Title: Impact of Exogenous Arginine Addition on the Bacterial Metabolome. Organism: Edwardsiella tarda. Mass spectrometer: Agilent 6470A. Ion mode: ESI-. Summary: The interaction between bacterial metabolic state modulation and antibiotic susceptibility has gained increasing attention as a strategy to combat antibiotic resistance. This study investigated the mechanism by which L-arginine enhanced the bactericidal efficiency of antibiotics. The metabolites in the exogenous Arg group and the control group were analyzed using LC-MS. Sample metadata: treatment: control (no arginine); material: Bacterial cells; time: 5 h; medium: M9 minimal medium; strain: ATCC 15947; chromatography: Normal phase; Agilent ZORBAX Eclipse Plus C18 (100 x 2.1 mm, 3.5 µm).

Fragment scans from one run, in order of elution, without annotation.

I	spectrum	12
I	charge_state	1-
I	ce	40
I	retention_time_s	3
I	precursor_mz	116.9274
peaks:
#1 [59.013, 1%]
#2 [71.013, 1%]
#3 [73.028, 1%]
#4 [99.925, 20%]
#5 [100.925, 2%]
#6 [116.928, 100%]

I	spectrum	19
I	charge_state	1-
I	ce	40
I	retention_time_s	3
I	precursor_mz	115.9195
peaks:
#1 [59.013, 1%]
#2 [72.992, 2%]
#3 [73.028, 1%]
#4 [74.023, 1%]
#5 [99.925, 34%]
#6 [100.925, 1%]
#7 [100.987, 3%]
#8 [115.920, 100%]

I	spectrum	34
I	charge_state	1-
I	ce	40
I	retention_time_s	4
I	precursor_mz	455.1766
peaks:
#1 [55.968, 28%]
#2 [87.924, 30%]
#3 [99.925, 40%]
#4 [103.919, 100%]
#5 [174.956, 52%]
#6 [176.856, 36%]
#7 [227.201, 54%]
#8 [283.802, 59%]
#9 [307.857, 37%]

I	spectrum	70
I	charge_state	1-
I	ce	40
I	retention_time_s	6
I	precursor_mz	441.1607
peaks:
#1 [87.924, 25%]
#2 [103.919, 49%]
#3 [219.804, 45%]
#4 [219.830, 100%]
#5 [222.810, 24%]
#6 [239.171, 26%]
#7 [263.084, 24%]
#8 [275.198, 25%]
#9 [283.801, 84%]
#10 [322.755, 25%]

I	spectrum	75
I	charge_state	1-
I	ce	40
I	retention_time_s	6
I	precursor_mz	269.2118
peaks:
#1 [87.924, 5%]
#2 [103.919, 9%]
#3 [166.910, 3%]
#4 [181.897, 16%]
#5 [183.912, 16%]
#6 [220.763, 3%]
#7 [223.908, 9%]
#8 [241.919, 5%]
#9 [251.200, 6%]
#10 [269.212, 100%]

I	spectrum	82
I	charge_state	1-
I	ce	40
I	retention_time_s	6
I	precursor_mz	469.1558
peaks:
#1 [103.919, 49%]
#2 [130.888, 39%]
#3 [146.960, 41%]
#4 [174.877, 88%]
#5 [174.955, 51%]
#6 [218.867, 69%]
#7 [219.833, 62%]
#8 [262.858, 42%]
#9 [283.801, 40%]
#10 [322.879, 100%]

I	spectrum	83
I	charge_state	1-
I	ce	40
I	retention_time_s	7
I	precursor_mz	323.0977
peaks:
#1 [87.924, 31%]
#2 [102.948, 35%]
#3 [103.919, 62%]
#4 [130.888, 78%]
#5 [146.937, 42%]
#6 [174.878, 100%]
#7 [218.868, 59%]
#8 [250.895, 28%]
#9 [262.858, 44%]
#10 [280.869, 42%]

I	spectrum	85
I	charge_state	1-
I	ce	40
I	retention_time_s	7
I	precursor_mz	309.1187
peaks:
#1 [87.924, 49%]
#2 [102.948, 100%]
#3 [103.919, 66%]
#4 [130.888, 33%]
#5 [146.938, 69%]
#6 [174.878, 56%]
#7 [190.927, 29%]
#8 [218.868, 53%]
#9 [262.858, 40%]
#10 [280.869, 40%]

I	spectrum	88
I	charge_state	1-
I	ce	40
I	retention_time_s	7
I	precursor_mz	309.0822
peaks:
#1 [87.924, 68%]
#2 [102.947, 100%]
#3 [103.919, 84%]
#4 [146.937, 75%]
#5 [174.878, 57%]
#6 [190.928, 33%]
#7 [193.860, 33%]
#8 [218.868, 57%]
#9 [262.858, 38%]
#10 [280.868, 44%]

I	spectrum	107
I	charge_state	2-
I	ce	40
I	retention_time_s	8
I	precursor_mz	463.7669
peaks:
#1 [78.958, 7%]
#2 [99.924, 9%]
#3 [218.120, 18%]
#4 [218.147, 20%]
#5 [267.233, 100%]
#6 [279.769, 10%]
#7 [283.800, 31%]
#8 [351.792, 8%]
#9 [369.801, 6%]
#10 [395.784, 10%]

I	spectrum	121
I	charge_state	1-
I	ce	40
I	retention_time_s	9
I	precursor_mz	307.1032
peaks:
#1 [87.924, 47%]
#2 [103.919, 100%]
#3 [161.870, 10%]
#4 [175.849, 23%]
#5 [177.865, 11%]
#6 [189.865, 12%]
#7 [193.860, 38%]
#8 [195.876, 18%]
#9 [217.860, 19%]
#10 [263.866, 15%]

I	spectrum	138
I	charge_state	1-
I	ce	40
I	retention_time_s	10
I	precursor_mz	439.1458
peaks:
#1 [87.924, 26%]
#2 [99.925, 25%]
#3 [103.919, 54%]
#4 [175.850, 22%]
#5 [193.860, 24%]
#6 [263.774, 39%]
#7 [267.806, 19%]
#8 [279.769, 27%]
#9 [283.801, 100%]
#10 [293.877, 16%]

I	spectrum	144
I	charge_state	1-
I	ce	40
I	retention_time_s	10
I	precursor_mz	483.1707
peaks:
#1 [102.947, 82%]
#2 [130.888, 50%]
#3 [146.937, 91%]
#4 [146.960, 31%]
#5 [174.877, 69%]
#6 [174.955, 58%]
#7 [190.928, 100%]
#8 [218.868, 36%]
#9 [262.858, 38%]
#10 [280.869, 36%]

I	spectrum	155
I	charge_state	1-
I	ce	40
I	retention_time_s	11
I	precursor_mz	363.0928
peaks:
#1 [87.924, 23%]
#2 [99.924, 100%]
#3 [103.919, 30%]
#4 [172.862, 82%]
#5 [187.850, 26%]
#6 [188.857, 24%]
#7 [205.860, 38%]
#8 [216.853, 31%]
#9 [283.801, 22%]
#10 [292.814, 18%]

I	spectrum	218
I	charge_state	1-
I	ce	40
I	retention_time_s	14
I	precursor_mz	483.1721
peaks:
#1 [102.947, 100%]
#2 [130.888, 20%]
#3 [146.938, 85%]
#4 [146.959, 36%]
#5 [174.878, 42%]
#6 [174.955, 61%]
#7 [190.927, 67%]
#8 [218.210, 24%]
#9 [218.868, 26%]
#10 [280.871, 21%]

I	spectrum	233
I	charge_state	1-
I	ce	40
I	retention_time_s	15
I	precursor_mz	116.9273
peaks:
#1 [73.028, 1%]
#2 [99.925, 19%]
#3 [100.925, 2%]
#4 [116.928, 100%]

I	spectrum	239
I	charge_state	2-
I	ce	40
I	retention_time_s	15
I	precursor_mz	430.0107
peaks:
#1 [78.958, 100%]
#2 [99.924, 5%]
#3 [103.919, 3%]
#4 [134.046, 6%]
#5 [218.992, 15%]
#6 [219.019, 7%]
#7 [230.855, 5%]
#8 [293.876, 4%]
#9 [361.779, 4%]
#10 [781.060, 7%]

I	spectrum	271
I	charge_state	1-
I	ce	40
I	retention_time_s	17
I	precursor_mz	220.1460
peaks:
#1 [55.038, 1%]
#2 [148.052, 4%]
#3 [205.123, 21%]
#4 [220.146, 100%]

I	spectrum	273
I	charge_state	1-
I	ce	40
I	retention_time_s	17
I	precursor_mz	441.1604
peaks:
#1 [118.847, 40%]
#2 [160.800, 48%]
#3 [190.075, 43%]
#4 [224.743, 100%]
#5 [398.861, 51%]

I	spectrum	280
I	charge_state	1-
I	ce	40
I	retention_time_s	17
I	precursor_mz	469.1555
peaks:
#1 [67.095, 16%]
#2 [108.943, 15%]
#3 [109.012, 14%]
#4 [198.813, 14%]
#5 [207.930, 16%]
#6 [219.832, 29%]
#7 [219.858, 100%]
#8 [259.246, 16%]
#9 [368.312, 15%]
#10 [399.899, 21%]

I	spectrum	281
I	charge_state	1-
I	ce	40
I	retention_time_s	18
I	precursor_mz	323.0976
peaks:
#1 [60.024, 28%]
#2 [175.965, 29%]
#3 [220.049, 100%]
#4 [220.076, 80%]

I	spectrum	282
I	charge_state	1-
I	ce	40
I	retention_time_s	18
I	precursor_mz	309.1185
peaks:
#1 [120.114, 53%]
#2 [220.747, 98%]
#3 [220.771, 100%]

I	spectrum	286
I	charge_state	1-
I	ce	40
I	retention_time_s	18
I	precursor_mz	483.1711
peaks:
#1 [138.883, 18%]
#2 [171.160, 18%]
#3 [220.058, 100%]
#4 [269.818, 20%]
#5 [326.801, 19%]
#6 [394.461, 17%]

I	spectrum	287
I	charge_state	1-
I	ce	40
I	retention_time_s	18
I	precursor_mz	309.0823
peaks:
#1 [103.057, 31%]
#2 [112.102, 31%]
#3 [113.023, 41%]
#4 [117.904, 34%]
#5 [165.167, 31%]
#6 [223.110, 100%]

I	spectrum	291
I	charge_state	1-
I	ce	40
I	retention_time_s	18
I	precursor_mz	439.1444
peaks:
#1 [72.785, 27%]
#2 [80.450, 26%]
#3 [177.573, 27%]
#4 [184.778, 28%]
#5 [220.657, 100%]
#6 [291.140, 29%]

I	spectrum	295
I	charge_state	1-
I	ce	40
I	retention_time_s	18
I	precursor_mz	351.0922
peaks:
#1 [53.524, 56%]
#2 [63.121, 61%]
#3 [66.386, 62%]
#4 [73.229, 59%]
#5 [75.007, 65%]
#6 [105.458, 62%]
#7 [154.624, 70%]
#8 [224.737, 100%]
#9 [290.321, 63%]

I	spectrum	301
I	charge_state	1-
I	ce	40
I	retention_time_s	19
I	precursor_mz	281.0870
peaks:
#1 [59.013, 76%]
#2 [223.860, 100%]
#3 [257.783, 44%]
#4 [273.070, 48%]

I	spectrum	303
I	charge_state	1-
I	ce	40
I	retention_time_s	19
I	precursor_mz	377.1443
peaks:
#1 [56.946, 39%]
#2 [79.018, 100%]
#3 [99.008, 75%]
#4 [111.043, 43%]
#5 [127.003, 33%]
#6 [377.147, 73%]

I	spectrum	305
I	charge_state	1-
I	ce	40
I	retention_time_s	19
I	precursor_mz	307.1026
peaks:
#1 [133.834, 84%]
#2 [154.034, 82%]
#3 [210.957, 87%]
#4 [230.931, 100%]

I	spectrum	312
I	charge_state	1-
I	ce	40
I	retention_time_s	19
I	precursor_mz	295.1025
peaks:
#1 [99.132, 72%]
#2 [104.029, 69%]
#3 [220.136, 80%]
#4 [277.181, 100%]

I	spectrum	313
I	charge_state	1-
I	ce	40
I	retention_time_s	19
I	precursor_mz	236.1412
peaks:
#1 [113.023, 14%]
#2 [151.075, 23%]
#3 [220.976, 32%]
#4 [221.119, 17%]
#5 [236.141, 100%]

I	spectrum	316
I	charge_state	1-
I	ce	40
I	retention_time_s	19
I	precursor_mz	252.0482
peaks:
#1 [89.024, 12%]
#2 [113.023, 32%]
#3 [136.846, 11%]
#4 [218.985, 100%]

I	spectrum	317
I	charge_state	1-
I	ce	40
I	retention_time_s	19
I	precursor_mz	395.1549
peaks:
#1 [59.013, 43%]
#2 [218.973, 92%]
#3 [224.745, 100%]
#4 [278.091, 51%]
#5 [395.157, 97%]

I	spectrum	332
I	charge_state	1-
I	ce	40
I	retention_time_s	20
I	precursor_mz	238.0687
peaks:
#1 [98.000, 12%]
#2 [113.023, 100%]
#3 [117.991, 7%]
#4 [173.043, 8%]
#5 [223.027, 18%]

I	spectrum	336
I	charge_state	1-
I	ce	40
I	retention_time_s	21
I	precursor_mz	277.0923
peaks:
#1 [66.062, 25%]
#2 [101.985, 24%]
#3 [125.047, 25%]
#4 [219.926, 58%]
#5 [219.952, 100%]
#6 [227.031, 24%]

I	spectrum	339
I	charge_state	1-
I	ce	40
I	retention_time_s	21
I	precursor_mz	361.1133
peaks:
#1 [55.256, 42%]
#2 [61.204, 55%]
#3 [106.510, 42%]
#4 [202.453, 42%]
#5 [219.346, 42%]
#6 [224.737, 100%]
#7 [224.760, 56%]

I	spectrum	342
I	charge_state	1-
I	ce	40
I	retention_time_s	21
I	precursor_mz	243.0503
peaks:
#1 [111.007, 98%]
#2 [127.861, 43%]
#3 [223.764, 100%]
#4 [243.052, 89%]

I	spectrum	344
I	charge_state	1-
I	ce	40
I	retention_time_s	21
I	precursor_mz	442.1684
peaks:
#1 [63.193, 25%]
#2 [64.161, 25%]
#3 [221.568, 100%]
#4 [264.588, 25%]

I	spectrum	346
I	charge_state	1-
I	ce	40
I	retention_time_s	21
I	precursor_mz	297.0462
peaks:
#1 [71.050, 13%]
#2 [87.007, 30%]
#3 [149.008, 39%]
#4 [219.855, 88%]
#5 [264.983, 23%]
#6 [281.016, 21%]
#7 [297.046, 100%]

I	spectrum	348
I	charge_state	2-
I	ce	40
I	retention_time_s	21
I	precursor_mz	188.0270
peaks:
#1 [71.012, 89%]
#2 [72.992, 100%]
#3 [85.028, 72%]
#4 [87.007, 75%]
#5 [99.008, 90%]
#6 [113.023, 60%]
#7 [115.002, 69%]
#8 [129.018, 60%]
#9 [173.044, 60%]
#10 [220.171, 68%]

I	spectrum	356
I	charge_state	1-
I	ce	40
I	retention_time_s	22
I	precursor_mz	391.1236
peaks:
#1 [51.076, 63%]
#2 [77.980, 53%]
#3 [79.018, 100%]
#4 [292.063, 61%]

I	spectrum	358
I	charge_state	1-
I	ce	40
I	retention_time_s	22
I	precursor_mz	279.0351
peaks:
#1 [85.028, 88%]
#2 [195.157, 92%]
#3 [218.030, 100%]

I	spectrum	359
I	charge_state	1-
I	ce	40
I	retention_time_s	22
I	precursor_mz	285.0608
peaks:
#1 [132.142, 15%]
#2 [219.203, 100%]

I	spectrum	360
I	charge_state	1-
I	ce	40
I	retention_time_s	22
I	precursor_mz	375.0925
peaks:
#1 [68.318, 18%]
#2 [118.493, 22%]
#3 [148.629, 17%]
#4 [188.082, 18%]
#5 [219.750, 100%]

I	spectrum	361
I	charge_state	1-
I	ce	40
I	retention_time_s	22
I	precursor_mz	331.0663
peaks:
#1 [56.174, 49%]
#2 [63.859, 58%]
#3 [86.701, 52%]
#4 [113.023, 56%]
#5 [161.301, 59%]
#6 [213.462, 62%]
#7 [219.724, 57%]
#8 [224.741, 100%]

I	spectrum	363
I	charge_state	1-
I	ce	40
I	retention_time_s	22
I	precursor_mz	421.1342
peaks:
#1 [56.010, 92%]
#2 [163.923, 96%]
#3 [180.218, 85%]
#4 [237.930, 85%]
#5 [323.917, 100%]
#6 [384.973, 89%]

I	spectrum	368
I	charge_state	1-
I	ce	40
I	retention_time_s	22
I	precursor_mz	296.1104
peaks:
#1 [50.942, 60%]
#2 [149.008, 100%]

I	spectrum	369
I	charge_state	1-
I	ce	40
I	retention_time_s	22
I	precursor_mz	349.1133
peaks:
#1 [113.023, 100%]
#2 [135.145, 94%]
#3 [173.128, 100%]
#4 [211.930, 96%]
#5 [231.264, 94%]

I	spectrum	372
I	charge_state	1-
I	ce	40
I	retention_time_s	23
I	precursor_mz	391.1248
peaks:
#1 [79.018, 68%]
#2 [218.983, 64%]
#3 [219.045, 54%]
#4 [224.751, 100%]

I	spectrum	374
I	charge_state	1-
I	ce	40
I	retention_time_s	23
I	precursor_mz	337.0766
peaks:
#1 [61.017, 15%]
#2 [87.007, 56%]
#3 [218.975, 100%]
#4 [219.001, 37%]

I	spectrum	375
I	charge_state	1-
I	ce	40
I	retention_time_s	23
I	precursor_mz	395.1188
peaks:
#1 [113.023, 27%]
#2 [151.072, 28%]
#3 [222.073, 100%]
#4 [288.186, 26%]
#5 [351.864, 29%]

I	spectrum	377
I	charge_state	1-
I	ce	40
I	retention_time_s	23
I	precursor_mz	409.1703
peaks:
#1 [212.764, 21%]
#2 [219.011, 65%]
#3 [219.038, 100%]
#4 [224.761, 22%]
#5 [257.938, 22%]
#6 [362.935, 25%]

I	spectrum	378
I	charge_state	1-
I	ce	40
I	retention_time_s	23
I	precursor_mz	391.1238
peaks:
#1 [54.436, 32%]
#2 [55.737, 31%]
#3 [79.018, 40%]
#4 [141.010, 31%]
#5 [189.370, 30%]
#6 [221.436, 100%]

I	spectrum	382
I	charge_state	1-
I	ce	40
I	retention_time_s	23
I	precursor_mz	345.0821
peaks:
#1 [67.912, 13%]
#2 [80.099, 13%]
#3 [165.139, 13%]
#4 [197.960, 16%]
#5 [219.198, 100%]

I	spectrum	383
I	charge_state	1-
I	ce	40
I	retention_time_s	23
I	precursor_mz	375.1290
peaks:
#1 [65.012, 73%]
#2 [126.076, 60%]
#3 [219.212, 75%]
#4 [224.747, 100%]

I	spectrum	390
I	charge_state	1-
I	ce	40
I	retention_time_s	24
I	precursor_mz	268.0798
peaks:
#1 [144.067, 88%]
#2 [240.805, 100%]

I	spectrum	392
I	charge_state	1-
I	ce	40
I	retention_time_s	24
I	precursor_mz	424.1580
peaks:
#1 [90.894, 17%]
#2 [137.848, 18%]
#3 [139.925, 15%]
#4 [158.114, 17%]
#5 [220.189, 100%]
#6 [242.161, 18%]
#7 [366.844, 22%]

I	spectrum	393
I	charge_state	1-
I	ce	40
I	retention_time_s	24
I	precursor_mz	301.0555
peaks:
#1 [52.559, 25%]
#2 [59.032, 24%]
#3 [72.244, 26%]
#4 [148.594, 26%]
#5 [194.328, 25%]
#6 [207.234, 24%]
#7 [220.720, 100%]
#8 [257.481, 28%]

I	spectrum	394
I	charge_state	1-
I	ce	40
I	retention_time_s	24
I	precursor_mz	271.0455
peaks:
#1 [76.966, 64%]
#2 [224.740, 100%]
#3 [264.133, 62%]

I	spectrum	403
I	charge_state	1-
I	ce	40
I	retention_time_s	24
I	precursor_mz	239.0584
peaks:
#1 [149.034, 9%]
#2 [215.839, 8%]
#3 [223.028, 100%]
#4 [231.180, 10%]
